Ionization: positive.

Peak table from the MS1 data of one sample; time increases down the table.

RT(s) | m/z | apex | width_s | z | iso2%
478 | 565.266 | 3.2e1 | 4 | - | -
479 | 299.227 | 5.7e1 | 4 | - | -
479 | 110.020 | 2.7e1 | 6 | - | -
479 | 605.249 | 2.5e1 | 2 | - | -
479 | 486.261 | 1.5e1 | 4 | - | -
480 | 102.017 | 1.5e1 | 11 | - | -
481 | 112.959 | 1.5e1 | 6 | - | -
483 | 159.961 | 1.7e1 | 6 | - | -
485 | 186.959 | 4.4e1 | 3 | - | -
485 | 602.319 | 1.7e1 | 3 | - | -
487 | 171.989 | 1.6e1 | 7 | - | -
487 | 112.967 | 1.4e1 | 5 | - | -
488 | 186.955 | 3.4e1 | 3 | - | -
488 | 130.013 | 1.5e1 | 6 | - | -
488 | 145.931 | 1.6e1 | 4 | - | -
490 | 169.980 | 1.5e1 | 7 | - | -
491 | 169.975 | 1.6e1 | 5 | - | -
491 | 141.964 | 5.2e1 | 7 | - | -
491 | 130.009 | 2.1e1 | 5 | - | -
494 | 130.969 | 6.4e1 | 31 | - | -
495 | 112.020 | 4.1e1 | 33 | - | -
495 | 115.974 | 1.7e1 | 6 | - | -
496 | 130.012 | 2.4e1 | 4 | - | -
496 | 154.991 | 1.7e1 | 6 | - | -
497 | 228.190 | 6.0e1 | 6 | - | -
499 | 228.192 | 7.7e1 | 4 | - | -
499 | 139.987 | 2.1e1 | 4 | - | -
502 | 158.006 | 3.0e1 | 8 | - | -
503 | 181.119 | 1.5e1 | 4 | - | -
505 | 159.969 | 1.4e1 | 6 | - | -
505 | 112.964 | 1.5e1 | 4 | - | -
507 | 111.988 | 2.7e1 | 8 | - | -
508 | 113.968 | 6.3e1 | 59 | - | -
508 | 115.966 | 1.9e1 | 14 | - | -
509 | 143.962 | 1.4e1 | 7 | - | -
510 | 110.023 | 2.4e1 | 51 | - | -
510 | 241.880 | 1.4e1 | 3 | - | -
510 | 158.001 | 3.8e1 | 8 | - | -
510 | 223.059 | 1.6e1 | 5 | - | -
511 | 265.101 | 2.7e1 | 5 | - | -
514 | 184.982 | 1.5e1 | 4 | - | -
515 | 158.005 | 3.3e1 | 9 | - | -
517 | 130.972 | 4.8e1 | 19 | - | -
518 | 169.979 | 2.1e1 | 5 | - | -
520 | 115.973 | 1.7e1 | 2 | - | -
521 | 186.957 | 4.6e1 | 5 | - | -
521 | 141.961 | 4.0e1 | 7 | - | -
522 | 111.989 | 2.0e1 | 17 | - | -
522 | 139.991 | 1.9e1 | 4 | - | -
522 | 158.004 | 3.1e1 | 2 | - | -
524 | 143.964 | 1.5e1 | 6 | - | -
524 | 130.969 | 5.2e1 | 7 | - | -
525 | 141.965 | 4.4e1 | 12 | - | -
525 | 186.954 | 4.1e1 | 3 | - | -
525 | 467.246 | 1.6e1 | 6 | - | -
525 | 100.512 | 1.6e1 | 8 | - | -
526 | 158.003 | 4.1e1 | 3 | - | -
526 | 169.981 | 1.6e1 | 3 | - | -
528 | 130.011 | 2.0e1 | 14 | - | -
531 | 111.524 | 1.6e1 | 6 | - | -
532 | 130.009 | 1.7e1 | 9 | - | -
532 | 139.992 | 2.5e1 | 7 | - | -
533 | 159.966 | 1.6e1 | 4 | - | -
534 | 111.989 | 2.5e1 | 9 | - | -
535 | 128.955 | 4.5e1 | 5 | - | -
535 | 110.020 | 2.4e1 | 7 | - | -
535 | 184.983 | 1.5e1 | 4 | - | -
536 | 100.514 | 1.7e1 | 7 | - | -
538 | 130.970 | 5.1e1 | 45 | - | -
539 | 158.003 | 3.9e1 | 10 | - | -
539 | 111.986 | 2.5e1 | 4 | - | -
540 | 115.968 | 2.3e1 | 5 | - | -
542 | 241.880 | 1.5e1 | 8 | - | -
544 | 130.016 | 1.5e1 | 3 | - | -
545 | 186.955 | 4.3e1 | 6 | - | -
545 | 411.148 | 1.9e1 | 4 | - | -
546 | 323.026 | 1.7e1 | 6 | - | -
546 | 426.126 | 1.7e1 | 5 | - | -
547 | 826.195 | 2.9e1 | 5 | - | -
547 | 827.209 | 3.7e1 | 3 | - | -
547 | 147.068 | 2.1e1 | 7 | - | -
547 | 366.027 | 1.9e1 | 6 | - | -
547 | 119.053 | 1.5e1 | 4 | - | -
547 | 265.108 | 1.4e1 | 5 | - | -
548 | 425.117 | 7.9e1 | 7 | - | -
548 | 486.063 | 7.2e1 | 2 | - | -
548 | 487.074 | 4.1e1 | 6 | - | -
548 | 426.113 | 2.0e1 | 3 | - | -
549 | 130.012 | 1.5e1 | 4 | - | -
549 | 111.986 | 2.2e1 | 16 | - | -
551 | 139.991 | 3.1e1 | 4 | - | -
551 | 110.023 | 2.6e1 | 20 | - | -
551 | 158.007 | 2.5e1 | 5 | - | -
551 | 288.283 | 6.3e1 | 5 | 1 | -
553 | 128.954 | 4.7e1 | 23 | - | -
553 | 158.002 | 2.5e1 | 6 | - | -
554 | 100.512 | 1.9e1 | 9 | - | -
555 | 186.956 | 4.2e1 | 4 | - | -
555 | 115.969 | 1.6e1 | 7 | - | -
555 | 110.024 | 2.2e1 | 4 | - | -
